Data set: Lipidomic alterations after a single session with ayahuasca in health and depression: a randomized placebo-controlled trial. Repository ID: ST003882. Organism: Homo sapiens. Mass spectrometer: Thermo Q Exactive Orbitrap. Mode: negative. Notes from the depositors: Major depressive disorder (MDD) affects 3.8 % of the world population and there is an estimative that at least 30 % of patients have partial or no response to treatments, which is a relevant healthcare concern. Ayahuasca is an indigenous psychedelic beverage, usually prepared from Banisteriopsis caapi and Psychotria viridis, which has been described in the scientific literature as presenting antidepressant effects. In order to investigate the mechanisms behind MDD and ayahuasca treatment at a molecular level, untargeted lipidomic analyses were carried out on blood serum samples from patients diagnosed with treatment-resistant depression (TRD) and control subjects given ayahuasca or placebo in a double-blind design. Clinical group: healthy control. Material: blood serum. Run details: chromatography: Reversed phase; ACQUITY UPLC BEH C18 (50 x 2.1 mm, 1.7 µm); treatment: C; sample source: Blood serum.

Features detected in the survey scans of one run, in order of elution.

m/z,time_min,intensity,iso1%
452.2136,13.06,2.1e5,-
494.2240,13.06,2.0e5,-
403.2697,13.06,1.9e5,-
321.1111,13.07,3.5e5,-
211.9531,13.07,3.3e5,-
519.1490,13.07,3.0e5,-
259.0823,13.07,2.5e5,-
135.0452,13.07,2.5e5,-
449.1947,13.07,2.1e5,-
427.1741,13.07,1.8e5,-
152.9366,13.07,1.7e5,-
369.1277,13.08,3.3e5,-
511.3303,13.08,2.7e5,-
197.0820,13.08,2.5e5,-
200.9047,13.08,2.3e5,-
349.1421,13.10,3.6e5,-
473.2388,13.10,2.4e5,-
618.2984,13.11,4.6e5,-
323.0211,13.11,3.4e5,-
593.2767,13.11,2.8e5,-
385.1871,13.11,2.2e5,-
177.9055,13.11,2.0e5,-
297.1347,13.11,1.8e5,-
380.0326,13.12,4.0e5,-
199.0455,13.12,3.4e5,-
412.9804,13.12,2.1e5,-
436.1824,13.12,1.7e5,-
131.0713,13.12,1.7e5,-
130.9921,13.13,4.4e5,-
489.2477,13.13,4.1e5,-
204.9936,13.13,3.7e5,-
592.2809,13.13,2.4e5,-
257.0519,13.13,2.2e5,-
141.0532,13.13,2.0e5,-
408.1894,13.13,1.8e5,-
406.2881,13.14,2.5e5,-
367.2617,13.14,2.4e5,-
492.2458,13.14,2.3e5,-
112.0768,13.14,2.2e5,-
333.1918,13.14,1.9e5,-
399.2386,13.14,1.8e5,-
198.9755,13.16,4.1e5,-
141.0111,13.16,3.8e5,-
359.9393,13.16,3.5e5,-
250.9171,13.16,2.4e5,-
146.0539,13.16,2.3e5,-
206.9944,13.16,2.0e5,-
385.2597,13.16,1.7e5,-
209.0671,13.17,3.7e5,-
125.0431,13.17,3.0e5,-
334.9172,13.17,2.8e5,-
429.2490,13.17,2.8e5,-
231.1237,13.17,2.5e5,-
225.9945,13.17,2.5e5,-
401.1811,13.17,2.2e5,-
145.0869,13.17,2.2e5,-
264.1606,13.17,1.9e5,-
311.2228,13.17,1.7e5,-
444.9850,13.18,4.1e5,-
255.0876,13.18,2.8e5,-
416.9199,13.18,2.7e5,-
116.9209,13.18,2.7e5,-
340.9341,13.18,2.5e5,-
445.2082,13.18,2.3e5,-
144.1110,13.18,1.9e5,-
211.0977,13.18,1.8e5,-
220.9807,13.18,1.6e5,-
364.9784,13.19,3.6e5,-
531.2826,13.19,2.9e5,-
519.2404,13.19,2.7e5,-
425.0535,13.19,2.6e5,-
277.9362,13.19,2.5e5,-
271.1917,13.19,2.5e5,-
283.1186,13.19,1.9e5,-
539.3452,13.20,4.6e5,-
307.9976,13.20,3.1e5,-
457.2450,13.20,2.1e5,-
338.2392,13.20,1.9e5,-
361.9361,13.20,1.6e5,-
687.5720,13.22,2.6e5,-
203.0924,13.22,2.5e5,-
255.0488,13.22,2.4e5,-
365.9559,13.22,2.2e5,-
297.0079,13.22,1.7e5,-
301.2020,13.22,1.6e5,-
338.9372,13.23,4.0e5,-
388.0295,13.23,2.8e5,-
117.0557,13.23,2.5e5,-
207.0662,13.23,2.1e5,-
937.8962,13.23,1.9e5,-
332.9204,13.24,3.8e5,-
390.0008,13.25,4.4e5,-
441.9422,13.25,4.2e5,-
414.9233,13.25,4.0e5,-
224.0233,13.25,3.6e5,-
343.1397,13.25,2.9e5,-
491.2465,13.25,2.9e5,-
496.9263,13.25,2.6e5,-
225.0379,13.25,2.5e5,-
319.0336,13.25,2.1e5,-
547.9897,13.26,4.1e5,-
203.0093,13.26,2.9e5,-
522.9683,13.26,2.8e5,-
551.3439,13.26,2.7e5,-
250.9814,13.26,2.6e5,-
244.0437,13.26,2.5e5,-
303.0398,13.26,2.4e5,-
449.0979,13.26,2.1e5,-
241.1808,13.26,1.6e5,-
750.5438,13.28,4.3e5,55
187.0612,13.28,3.4e5,-
709.0211,13.28,2.6e5,-
547.3116,13.28,2.6e5,-
150.0560,13.28,2.5e5,-
550.9207,13.28,2.3e5,-
125.0971,13.28,2.2e5,-
241.0566,13.28,2.2e5,-
196.9515,13.28,2.1e5,-
385.1872,13.28,1.8e5,-
253.1076,13.28,1.6e5,-
602.9733,13.29,3.5e5,-
241.0711,13.29,3.0e5,-
358.9460,13.29,2.8e5,-
242.0281,13.29,2.4e5,-
413.2200,13.29,1.6e5,-
541.9728,13.30,4.2e5,-
551.0324,13.30,3.4e5,-
229.0444,13.30,2.2e5,-
399.2028,13.30,1.9e5,-
269.1027,13.30,1.8e5,-
596.9570,13.31,4.0e5,-
656.9680,13.31,2.7e5,-
419.2285,13.31,2.5e5,-
314.9277,13.31,2.5e5,-
328.8846,13.31,2.4e5,-
376.9540,13.31,2.3e5,-
215.1289,13.31,2.2e5,-
450.1979,13.31,1.3e5,-
274.9714,13.32,4.5e5,-
383.0143,13.32,3.9e5,-
301.0776,13.32,3.8e5,-
492.9613,13.32,3.4e5,-
613.0024,13.32,3.0e5,-
385.0428,13.32,3.0e5,-
197.0821,13.32,2.9e5,-
900.5938,13.32,2.5e5,-
623.9757,13.32,2.5e5,-
340.9871,13.32,2.4e5,-
155.1077,13.32,2.1e5,-
232.9789,13.32,2.1e5,-
506.9551,13.32,1.9e5,-
193.9619,13.33,3.8e5,-
342.9490,13.33,3.8e5,-
129.9757,13.33,3.5e5,-
169.0506,13.33,3.3e5,-
560.9885,13.33,3.0e5,-
183.0330,13.33,3.0e5,-
141.0612,13.33,2.8e5,-
443.0457,13.33,2.6e5,-
785.0069,13.33,2.4e5,-
523.3298,13.33,2.2e5,-
251.0537,13.33,2.1e5,-
433.2080,13.33,1.9e5,-
500.9389,13.33,1.9e5,-
287.0446,13.35,3.7e5,-
580.9697,13.35,3.3e5,-
389.0765,13.35,3.2e5,-
199.0611,13.35,2.9e5,-
286.0031,13.35,2.8e5,-
447.2238,13.35,2.3e5,-
367.9965,13.35,2.3e5,-
336.9516,13.35,2.1e5,-
172.1424,13.35,2.0e5,-
197.9630,13.35,1.8e5,-
209.0043,13.36,4.2e5,-
424.9523,13.36,3.8e5,-
385.0020,13.36,3.5e5,-
213.0769,13.36,3.4e5,-
208.9347,13.36,3.1e5,-
674.9242,13.36,2.7e5,-
396.9307,13.36,2.7e5,-
169.0169,13.36,2.6e5,-
220.9809,13.36,2.5e5,-
212.1291,13.36,2.3e5,-
412.8961,13.36,2.3e5,-
832.9122,13.36,2.2e5,-
203.0926,13.36,2.1e5,-
216.9164,13.37,4.4e5,-
483.0015,13.37,3.9e5,-
519.0312,13.37,3.7e5,-
434.9811,13.37,3.3e5,-
418.9685,13.37,2.7e5,-
510.9181,13.37,2.6e5,-
418.9351,13.37,2.6e5,-
437.0275,13.37,2.4e5,-
369.9678,13.37,1.8e5,-
566.9533,13.37,1.8e5,-
440.9496,13.37,1.7e5,-
452.2942,13.38,4.1e5,-
688.9884,13.38,4.1e5,-
